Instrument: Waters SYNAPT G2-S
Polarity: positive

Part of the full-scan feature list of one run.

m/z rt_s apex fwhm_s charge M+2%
343.2948 715 8.0e2 100 - -
272.1708 715 6.6e2 37 - -
184.0732 715 5.5e2 28 - -
209.2003 715 5.0e2 44 - -
176.1070 715 4.6e2 234 - -
312.1643 718 1.1e3 45 - -
357.0638 718 7.5e2 33 - -
111.0919 718 5.8e2 165 - -
280.1911 718 5.5e2 57 - -
360.0234 718 3.8e2 45 - -
151.1151 718 3.2e2 25 - -
432.2788 718 3.1e2 110 - -
837.2401 722 8.7e2 68 - -
476.3077 722 4.7e2 85 - -
280.1403 722 4.3e2 40 - -
225.1977 722 4.2e2 44 - -
231.2512 722 4.1e2 97 - -
228.1030 722 3.5e2 57 - -
100.0762 722 3.3e2 24 - -
380.2947 722 3.0e2 37 - -
112.8959 722 3.0e2 65 - -
231.0666 722 2.7e2 40 - -
341.3525 722 2.3e2 32 - -
722.5080 726 8.2e2 166 - -
177.1261 726 3.8e2 37 - -
309.1754 726 3.5e2 41 - -
689.1953 730 7.8e2 186 - -
664.4549 730 5.8e2 45 - -
457.2704 730 5.8e2 117 - -
195.1215 730 5.7e2 210 - -
180.1023 730 4.4e2 73 - -
168.0477 730 4.3e2 105 - -
210.1865 730 4.2e2 108 - -
427.3894 730 4.0e2 77 - -
285.3349 730 4.0e2 77 - -
261.1287 730 3.8e2 68 - -
399.2514 730 3.7e2 32 - -
224.1639 730 3.1e2 44 - -
191.0194 730 2.8e2 28 - -
332.9529 730 2.6e2 32 - -
298.2188 730 2.6e2 20 - -
371.2276 735 5.5e2 81 - -
170.1364 735 5.0e2 153 - -
397.2551 735 4.7e2 20 - -
838.2384 735 4.4e2 37 - -
135.0800 735 3.5e2 53 - -
164.1275 735 3.3e2 20 - -
161.0955 735 2.6e2 24 - -
176.8750 738 7.6e2 166 - -
294.2057 738 7.1e2 121 - -
152.1070 738 6.5e2 85 - -
371.0636 738 4.9e2 64 - -
801.2444 738 4.7e2 61 - -
238.1816 738 4.4e2 24 - -
764.2141 738 4.1e2 157 - -
388.2532 738 3.1e2 44 - -
429.2381 743 9.4e2 93 1 -
121.0397 743 8.6e2 234 - -
413.2625 743 6.0e2 106 - -
214.2529 743 5.5e2 45 - -
102.0550 743 5.5e2 17 - -
204.1129 743 4.7e2 137 - -
223.0630 743 4.4e2 130 - -
253.1435 743 4.0e2 137 - -
249.1954 743 3.9e2 90 - -
446.1317 743 3.8e2 85 - -
318.2784 743 3.1e2 61 - -
125.0597 743 2.9e2 20 - -
134.1177 746 1.2e3 178 - -
375.0970 746 9.4e2 93 - -
178.1440 746 7.3e2 170 - -
298.1475 746 5.4e2 118 - -
206.1389 746 5.0e2 181 - -
164.0923 746 4.8e2 41 - -
303.1743 746 4.1e2 20 - -
292.1910 746 4.1e2 178 - -
503.1041 746 3.8e2 33 - -
178.1227 746 2.9e2 73 - -
198.1850 746 2.4e2 48 - -
130.0500 750 9.9e2 12 - -
251.0413 750 6.2e2 37 - -
401.0338 750 5.7e2 40 - -
363.3089 750 4.7e2 101 - -
381.1451 750 3.7e2 37 - -
163.9880 750 3.4e2 32 - -
328.6943 755 1.2e3 40 - -
329.1941 755 8.7e2 20 - -
383.0605 755 8.1e2 97 - -
252.1224 755 4.5e2 45 - -
164.1065 755 4.0e2 28 - -
325.2127 755 3.6e2 20 - -
209.2021 755 3.1e2 25 - -
161.1299 755 2.4e2 28 - -
305.1824 755 2.4e2 28 - -
210.1574 758 9.6e2 221 - -
601.3289 758 8.3e2 28 - -
122.9564 758 4.0e2 101 - -
182.0822 758 3.6e2 24 - -
506.2757 758 3.1e2 65 - -
297.0447 758 2.9e2 28 - -
309.2166 763 7.8e2 190 - -
192.1381 763 5.0e2 121 - -
252.1941 763 4.4e2 20 - -
399.2474 763 4.2e2 32 - -
343.0144 763 4.1e2 158 - -
187.1266 763 3.9e2 77 - -
606.2900 763 3.8e2 28 - -
286.3102 763 3.6e2 53 - -
389.1037 763 3.2e2 20 - -
640.7240 763 3.2e2 32 - -
512.2546 763 3.1e2 48 - -
663.4559 766 8.5e2 25 1 -
122.0807 766 3.4e2 32 - -
170.1288 766 2.6e2 45 - -
324.3244 771 4.8e2 210 - -
360.0276 771 4.4e2 41 - -
170.1180 771 4.3e2 158 - -
311.2057 771 4.0e2 24 - -
290.1760 771 3.9e2 105 - -
424.3611 771 2.4e2 35 - -
388.0998 775 1.0e3 12 - -
613.1500 775 9.2e2 24 - -
401.2367 775 7.8e2 133 - -
195.1133 775 6.2e2 24 - -
146.9799 775 5.7e2 68 - -
254.1386 775 3.8e2 68 - -
594.3675 775 3.2e2 40 - -
608.3845 775 3.2e2 33 - -
371.3255 778 5.6e2 153 - -
212.9881 778 4.8e2 193 - -
261.1306 778 4.3e2 45 - -
172.9750 778 4.2e2 45 - -
212.1641 778 4.0e2 64 - -
239.1134 778 3.7e2 45 - -
208.1329 778 3.6e2 68 - -
477.2969 778 3.5e2 32 - -
151.8613 778 3.4e2 35 - -
134.1177 783 1.1e3 150 - -
158.9507 783 6.7e2 113 - -
236.1640 783 4.7e2 170 - -
307.1984 783 4.7e2 45 - -
489.2881 783 4.0e2 53 - -
236.1498 783 3.8e2 52 - -
298.1861 783 3.7e2 32 - -
175.1460 783 2.4e2 20 - -
689.2014 786 6.1e2 80 - -
265.0361 786 5.2e2 110 - -
200.1283 786 4.7e2 198 - -
153.0909 786 4.2e2 161 - -
538.1652 786 3.8e2 88 - -
384.2240 786 3.7e2 21 - -
184.1695 786 3.3e2 73 - -
367.0630 786 2.7e2 60 - -
167.1553 786 2.6e2 28 - -
139.0503 791 9.2e2 193 - -
181.1588 791 5.3e2 133 - -
285.0018 791 5.2e2 138 - -
212.8522 791 3.8e2 40 - -
506.3167 791 3.5e2 50 - -
129.1021 791 3.5e2 73 - -
614.1810 791 3.4e2 37 - -
254.1428 791 3.3e2 33 - -
590.2996 791 2.7e2 37 - -
701.4080 791 2.7e2 25 - -
430.0893 791 2.6e2 53 - -
445.2626 795 6.8e2 73 - -
613.1858 795 6.1e2 56 - -
210.1861 795 4.2e2 45 - -
152.0702 795 3.5e2 93 - -
161.0961 795 2.6e2 56 - -
252.1704 799 9.3e2 190 - -
327.2006 799 6.5e2 178 - -
118.0657 799 4.1e2 101 - -
182.9879 799 3.4e2 96 - -
238.1804 799 3.0e2 40 - -
139.9513 799 2.8e2 25 - -
345.0769 803 8.8e2 15 - -
127.0729 803 8.3e2 213 - -
280.1904 803 6.3e2 173 - -
351.0929 803 4.7e2 53 - -
125.1081 803 4.7e2 72 - -
239.1460 803 3.0e2 61 - -
220.1700 803 2.9e2 41 - -
307.2018 806 6.3e2 100 - -
294.2082 806 5.5e2 40 - -
269.2663 806 4.5e2 52 - -
122.0709 806 3.6e2 20 - -
165.0890 806 3.4e2 36 - -
242.2848 806 3.0e2 45 - -
135.0803 806 2.9e2 25 - -
233.9547 811 9.5e2 170 - -
359.1232 811 6.9e2 266 - -
296.2942 811 6.6e2 52 - -
537.1657 811 5.4e2 93 - -
174.9722 811 4.2e2 113 - -
133.1025 811 4.2e2 32 - -
249.1948 811 3.9e2 73 - -
180.1028 811 3.6e2 65 - -
477.0101 811 3.3e2 25 - -
257.9551 811 3.0e2 20 - -
